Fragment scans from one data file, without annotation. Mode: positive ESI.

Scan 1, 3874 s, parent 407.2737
> 50 %: 407.2721
15–50 %: 69.0715; 110.9746; 263.1626; 343.2634; 349.1806
4–15 %: 83.0856; 85.0657; 95.0858; 105.0689; 109.0971; 113.0574; 117.0693; 121.0993; 151.1077; 167.0660; 175.1085; 201.1210; 223.1490; 229.1555; 245.1523; 251.1749; 253.1909; 285.2221; 291.0648; 291.1949; 311.1898; 325.2480; 327.2346; 335.2310; 347.2530; 349.2219; 353.2516; 355.2611; 361.2728; 371.2536

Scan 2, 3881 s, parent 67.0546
> 50 %: 41.0393
15–50 %: 67.0535

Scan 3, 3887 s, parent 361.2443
> 50 %: 61.0393; 71.0860; 81.0713; 93.0711; 107.0853; 112.0739; 121.0996; 132.0871; 135.1174; 161.0933; 163.0730; 173.1333; 192.0998; 194.1008; 210.1107; 266.1961; 280.2291; 297.1765; 329.1502; 343.1716
15–50 %: 85.1021; 91.0561; 101.0610; 106.0705; 109.0632; 119.0861; 129.0693; 133.1017; 223.1296; 241.1965; 266.1057; 292.0822; 301.1162; 313.1071; 316.7986; 343.2178

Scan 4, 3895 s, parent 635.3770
> 50 %: 635.3739
15–50 %: 459.3432
4–15 %: 365.1475; 460.3472
≤ 4 %: 70.0646; 199.0162; 209.1283; 275.1726; 282.1805; 293.2108; 293.3047; 294.1031; 295.1502; 341.1303; 350.2745; 389.2632; 411.2105; 476.2322; 480.3371; 488.1477; 555.2070; 591.3762; 594.2440

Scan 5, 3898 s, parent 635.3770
> 50 %: 459.3426; 635.3768
15–50 %: 349.1656
4–15 %: 70.0728; 109.1011; 169.0774; 184.0696; 191.0689; 247.1698; 269.1840; 278.1461; 299.1419; 333.2115; 351.1294; 357.1646; 422.3142; 429.2461; 442.2901; 459.3001; 460.3434; 485.1238; 485.6821; 573.7016; 583.2619
≤ 4 %: 226.9431; 234.9061; 278.1115; 321.2188; 441.3313; 500.2478; 504.1235; 513.1617; 530.8044; 556.0590; 574.3213; 575.2896

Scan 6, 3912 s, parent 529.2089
> 50 %: 529.2065
4–15 %: 335.3124; 341.1178; 353.2992; 394.1416; 457.1847; 511.1958
≤ 4 %: 125.0948; 161.1313; 188.0673; 225.0959; 251.1866; 269.1179; 299.1389; 310.1857; 318.1356; 348.1324; 353.1682; 359.1230; 359.1499; 366.3336; 382.9298; 387.0448; 414.8424; 415.1404; 425.1604; 428.1740; 439.2027; 450.1747; 450.1930; 453.1749; 467.2054; 470.2479; 483.1949; 487.1868; 493.1789

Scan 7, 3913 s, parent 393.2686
> 50 %: 43.0548; 71.0852; 95.0851; 100.1123; 115.0354; 123.1182; 135.1151; 157.0828; 159.1146; 217.1191; 239.1082; 287.2371; 332.1010; 333.1981; 357.2799; 361.1328; 375.2921
15–50 %: 83.0490; 99.0813; 107.0822; 139.1099; 145.0968; 163.1115; 164.9864; 177.1595; 205.1467; 221.1563; 241.1526; 275.1001; 293.8065; 311.1620; 341.1309; 358.3360; 363.1534; 375.1542; 375.2494

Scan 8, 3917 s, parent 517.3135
> 50 %: 104.1069; 184.0718; 517.3130
15–50 %: 105.1100; 185.0751; 499.2989
4–15 %: 86.0977; 105.0691; 189.1595; 259.1118; 323.2299; 401.1368; 486.2128
≤ 4 %: 120.0888; 207.0629; 277.1724; 351.8103

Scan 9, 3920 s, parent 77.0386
> 50 %: 51.0229
4–15 %: 46.9865

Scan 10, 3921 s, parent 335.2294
> 50 %: 57.0705; 81.0696; 93.0689; 101.1190; 107.0844; 135.1167; 155.0001; 171.1135
15–50 %: 43.0180; 55.0536; 70.0757; 71.0856; 95.0853; 99.0803; 109.0987; 115.0376; 117.0675; 125.0983; 134.1063; 137.9923; 139.0748; 147.0768; 147.1168; 149.0945; 149.1320; 155.0858; 181.1000; 187.1115; 201.1659; 206.8585; 230.1805; 243.1957; 255.1113; 255.1689; 260.0721; 299.2356

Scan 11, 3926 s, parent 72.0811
> 50 %: 44.0500
15–50 %: 42.0332; 55.9349; 55.9561; 56.0499; 57.0591
4–15 %: 53.0392; 70.0661; 72.0806
≤ 4 %: 41.0376

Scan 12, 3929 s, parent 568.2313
> 50 %: 104.1059; 184.0711; 466.1997; 522.2241
15–50 %: 407.1253; 432.2287; 463.1561; 523.2219
4–15 %: 58.0662; 59.0730; 86.0983; 164.0723; 206.9457; 217.0240; 256.0884; 283.2204; 283.9909; 284.9949; 313.0236; 317.2137; 326.0023; 358.0314; 368.1788; 389.1125; 392.3085; 411.2401; 412.2056; 438.0947; 451.3241; 467.1935; 497.6637; 508.1508; 537.0888; 550.2833; 550.3453; 551.2943

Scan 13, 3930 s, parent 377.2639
> 50 %: 377.2600
15–50 %: 55.0550; 57.0703; 69.0690; 81.0696; 104.1075; 105.0690; 111.0790; 111.1154; 117.0661; 121.1014; 139.0766; 143.0827; 145.1001; 159.1139; 173.1281; 174.1336; 183.0957; 183.1143; 201.1287; 201.1620; 209.1484; 211.1504; 230.1918; 231.0439; 267.2120; 285.2214; 317.2452; 324.2057; 331.2590; 332.3029; 359.1819; 359.2625
4–15 %: 241.1953; 257.0888; 341.2395

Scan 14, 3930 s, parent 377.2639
> 50 %: 117.0686; 145.1007; 285.2193; 377.2660
15–50 %: 40.9620; 43.0177; 62.9817; 79.0539; 81.0708; 83.0846; 91.0526; 97.1002; 123.1160; 129.0508; 129.0694; 131.0836; 136.0725; 147.1144; 159.1154; 171.1152; 183.0951; 183.1132; 197.1313; 207.1754; 211.1478; 257.1813; 262.2518; 267.2094; 281.1644; 285.1786; 298.1848; 306.2747; 331.2637; 359.1878; 359.2516; 359.2912

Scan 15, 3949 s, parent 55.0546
> 50 %: 53.9400; 54.9379; 54.9456
4–15 %: 55.0446
≤ 4 %: 55.3009

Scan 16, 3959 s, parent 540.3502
> 50 %: 104.1066; 184.0724
4–15 %: 81.0685; 106.1095; 110.1021; 245.1707; 364.2862; 365.2955; 422.3377; 486.3349; 502.2814; 505.2597; 522.2913; 522.3500
≤ 4 %: 127.0747; 192.0610; 225.1041; 350.0621; 366.1723; 390.1671

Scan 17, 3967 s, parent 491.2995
> 50 %: 104.1071; 184.0723
15–50 %: 491.3005
4–15 %: 455.3126; 474.2943
≤ 4 %: 69.0698; 131.0804; 146.9799; 158.0867; 166.0652; 260.9332; 291.1878; 317.2091; 351.1259

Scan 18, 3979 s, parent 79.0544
> 50 %: 51.0232; 77.0394
15–50 %: 46.9864
4–15 %: 50.0155; 60.9761

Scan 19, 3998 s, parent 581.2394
> 50 %: 253.0954; 295.1059; 581.2413
15–50 %: 297.1201; 537.2458; 538.2567
4–15 %: 123.0771; 142.9393; 175.1177; 227.1158; 237.0979; 254.0876; 267.1118; 283.1072; 287.1418; 299.1293; 311.0698; 351.2847; 363.1140; 402.1837; 405.2909; 405.3300; 432.2130; 433.1558; 463.2153; 465.2269; 478.2477; 493.1811; 502.2383; 507.2053; 509.2167; 518.3098; 522.2215; 523.2362; 539.1550; 564.2281

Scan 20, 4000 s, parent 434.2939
> 50 %: 434.2928
4–15 %: 68.9983; 69.0445; 71.0475; 109.0965; 123.0791; 128.1061; 131.0827; 134.1035; 135.1139; 160.1216; 177.0840; 184.0713; 193.0979; 219.1010; 236.0903; 236.2445; 238.9735; 243.2068; 267.2059; 278.1741; 287.2288; 291.2282; 301.2058; 313.1570; 349.0426; 353.2391; 361.2664; 363.1963; 371.2466; 376.9647; 388.2946; 390.2443; 399.1588; 409.1486; 416.3156

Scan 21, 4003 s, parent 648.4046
> 50 %: 334.1489; 441.3340; 469.3314; 571.3584
15–50 %: 184.0696; 269.1830; 284.6897; 333.1539; 335.1476; 470.3238; 472.2971; 474.2450; 483.3461; 511.3407; 512.3408; 589.3741; 648.4044
4–15 %: 104.1058; 277.1217; 311.2262; 329.2764; 336.1536; 351.1292; 353.1927; 360.1100; 424.3177; 433.3026; 442.3431; 450.2043; 470.1379; 471.2957; 472.2271; 497.2309; 570.2638; 572.3536; 573.2846

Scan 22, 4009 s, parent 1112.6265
> 50 %: 490.2890
15–50 %: 468.3070
4–15 %: 104.1076; 431.2181; 469.3085; 491.2947
≤ 4 %: 1050.4170

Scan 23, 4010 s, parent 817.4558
> 50 %: 104.1068; 799.4410
15–50 %: 490.2820; 539.2261; 800.4391
4–15 %: 72.0797; 87.1006; 299.2592; 332.1464; 355.0693; 465.1869; 466.2057; 468.3053; 488.2574; 491.2915; 492.2948; 515.2085; 521.2158; 522.2244; 540.0747; 589.2389; 590.2531; 663.4349; 679.2669; 774.3806; 794.8789
≤ 4 %: 406.1258; 525.3363

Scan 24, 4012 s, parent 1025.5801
> 50 %: 104.1066; 490.2879; 957.5882; 1025.5732
15–50 %: 491.2941
4–15 %: 72.0822; 86.0974; 148.0610; 187.0764; 245.0730; 246.0749; 274.0876; 344.1934; 377.1183; 431.2247; 468.3074; 487.7837; 571.4059; 572.4090; 575.2997; 661.2911; 674.3803; 761.3998; 805.4884; 860.4412; 876.4708; 909.9902; 958.5908; 971.4703; 979.5634; 982.7795; 988.0621; 989.5154; 995.8652; 1016.0260
≤ 4 %: 986.4247

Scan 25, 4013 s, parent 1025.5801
> 50 %: 490.2879; 957.5880; 1025.5754
15–50 %: 104.1075; 148.0589; 245.0760; 491.2911; 876.4712
4–15 %: 105.1086; 207.2028; 217.0837; 431.2043; 462.2218; 468.3033; 492.2898; 575.2828; 576.2979; 661.2949; 761.3996; 874.4274; 875.4930; 881.4236; 958.5868; 961.4603; 979.5580; 984.5175; 985.0040; 988.5356; 989.5225; 990.4815; 990.5367; 999.0718; 1022.9424

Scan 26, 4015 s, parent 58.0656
> 50 %: 42.0340; 43.0425
4–15 %: 58.0628

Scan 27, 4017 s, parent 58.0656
> 50 %: 42.0343; 58.0650
15–50 %: 43.0423
4–15 %: 42.3944
≤ 4 %: 44.0485

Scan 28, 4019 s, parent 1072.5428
> 50 %: 490.2859
15–50 %: 1034.6252; 1069.8724; 1072.5448
4–15 %: 104.1062; 146.9799; 245.0775; 293.1011; 491.2888; 518.3181; 605.2369; 963.2543; 1055.4186; 1069.7797
≤ 4 %: 431.2155; 490.4669; 492.2915; 938.5154; 986.3636; 999.9578; 1060.9980

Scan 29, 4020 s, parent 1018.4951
> 50 %: 490.2897
15–50 %: 540.3026; 821.0613; 933.0945; 971.4953; 976.7559; 1016.8313
4–15 %: 232.2057; 275.1245; 428.2524; 431.2212; 462.2719; 491.2838; 596.3457; 747.8093; 870.5142; 894.4361; 936.2241; 940.6219; 972.3106; 973.4368; 985.1564; 1009.4796; 1018.4883
≤ 4 %: 431.6968; 431.7561; 458.2130; 596.3836

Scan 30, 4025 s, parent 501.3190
> 50 %: 501.3161
15–50 %: 289.1754
4–15 %: 100.1111; 104.1078; 160.0412; 189.1638; 309.1179; 443.2138; 465.2911; 483.3011; 484.2802
≤ 4 %: 120.0894; 132.0983; 159.1194; 172.1179; 189.0287; 205.0816; 227.0423; 235.1274; 239.1460; 246.1463; 277.1425; 278.1470; 290.1854; 304.2348; 358.2895; 361.2709; 397.1219; 409.1642; 423.2948; 425.0741; 444.3151; 448.3105; 455.0629; 472.1343; 483.3474

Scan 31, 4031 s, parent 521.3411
> 50 %: 289.1749; 521.3406
15–50 %: 217.0324; 255.1553; 345.2739
4–15 %: 40.9605; 46.0662; 60.0772; 99.0794; 100.1123; 104.1024; 184.8614; 186.0766; 199.0191; 227.1245; 283.0450; 335.2191; 353.2235; 389.2934; 458.3602; 479.2076; 503.3229
≤ 4 %: 95.0851; 117.9536; 140.1046; 195.0018; 245.0438; 261.1446; 285.1267; 299.1179; 328.9603; 339.2362; 380.1332; 431.2894; 440.3175; 477.3112

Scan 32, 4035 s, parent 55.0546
> 50 %: 51.0227

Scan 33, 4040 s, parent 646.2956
> 50 %: 582.2402
15–50 %: 295.1069; 463.2080; 495.2307; 614.2660
4–15 %: 104.1062; 126.9804; 296.1066; 301.1165; 302.1520; 462.1985; 464.2154; 493.2160; 494.2242; 496.2308; 581.2381; 583.2443; 600.2449
≤ 4 %: 195.0797; 239.0800; 268.9934; 270.0243; 296.0277; 299.1323; 317.2088; 318.2101; 395.1654; 403.1779; 492.1980; 523.2256; 537.2509; 539.2272; 579.0421; 614.3309; 628.2714; 630.3320

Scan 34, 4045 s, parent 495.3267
> 50 %: 184.0722
15–50 %: 185.0762; 495.3241
4–15 %: 104.1056
≤ 4 %: 477.1703

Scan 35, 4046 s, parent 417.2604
> 50 %: 417.2600
4–15 %: 69.0705; 71.0856; 83.0860; 95.0834; 114.0984; 125.0953; 133.1036; 140.0815; 145.0671; 145.1001; 147.1154; 152.0576; 154.1289; 159.1135; 164.1488; 175.1133; 176.0261; 177.1205; 185.0735; 187.1118; 191.1747; 197.1351; 216.1465; 224.0563; 237.1783; 242.1974; 265.1620; 273.1465; 284.2595; 320.9425; 352.0011; 353.2476; 399.3174
≤ 4 %: 123.1181; 213.1574

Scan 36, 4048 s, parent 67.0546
> 50 %: 41.0392; 65.0378
15–50 %: 40.0186; 67.0538
4–15 %: 41.0955; 41.2812

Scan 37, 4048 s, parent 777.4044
> 50 %: 777.4003
15–50 %: 199.0203; 601.3704
4–15 %: 164.1168; 184.0719; 335.2226; 465.2177; 583.2442; 601.1688; 602.3745; 658.1396; 658.3566; 769.1614
≤ 4 %: 98.0662; 343.1790; 359.2535; 367.1640; 461.2478; 493.3182; 505.2156; 516.3051; 555.3649; 584.2591; 601.5920; 602.3088; 605.2272; 636.1859; 642.1639; 643.3808; 648.0094; 651.5923; 731.2805; 746.3185; 758.8339; 759.2443; 760.9301

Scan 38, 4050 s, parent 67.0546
> 50 %: 41.0391; 67.0541
15–50 %: 40.0179
4–15 %: 41.0755; 41.2719; 65.0413

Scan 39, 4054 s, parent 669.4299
> 50 %: 357.2002
15–50 %: 357.1464
4–15 %: 335.2181; 358.2003; 513.2970; 513.7981; 631.4168; 649.4193
≤ 4 %: 457.2338; 567.6843

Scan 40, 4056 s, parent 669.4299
> 50 %: 357.1985
15–50 %: 357.1449
4–15 %: 127.1106; 140.0646; 181.0245; 184.0733; 282.1399; 335.2161; 357.7303; 358.2024; 374.1132; 405.2976; 419.1256; 457.2279; 513.2896; 513.8002; 517.2111; 599.3290; 637.2539
≤ 4 %: 267.0822; 283.2592; 357.0954; 396.2163; 438.1690; 449.1417; 514.2766; 518.2101; 533.2598; 565.1033; 570.0820; 581.7757; 631.4128; 637.3508

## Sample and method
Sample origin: Homo sapiens
Acquired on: 6545 Q-TOF LC/MS
Study: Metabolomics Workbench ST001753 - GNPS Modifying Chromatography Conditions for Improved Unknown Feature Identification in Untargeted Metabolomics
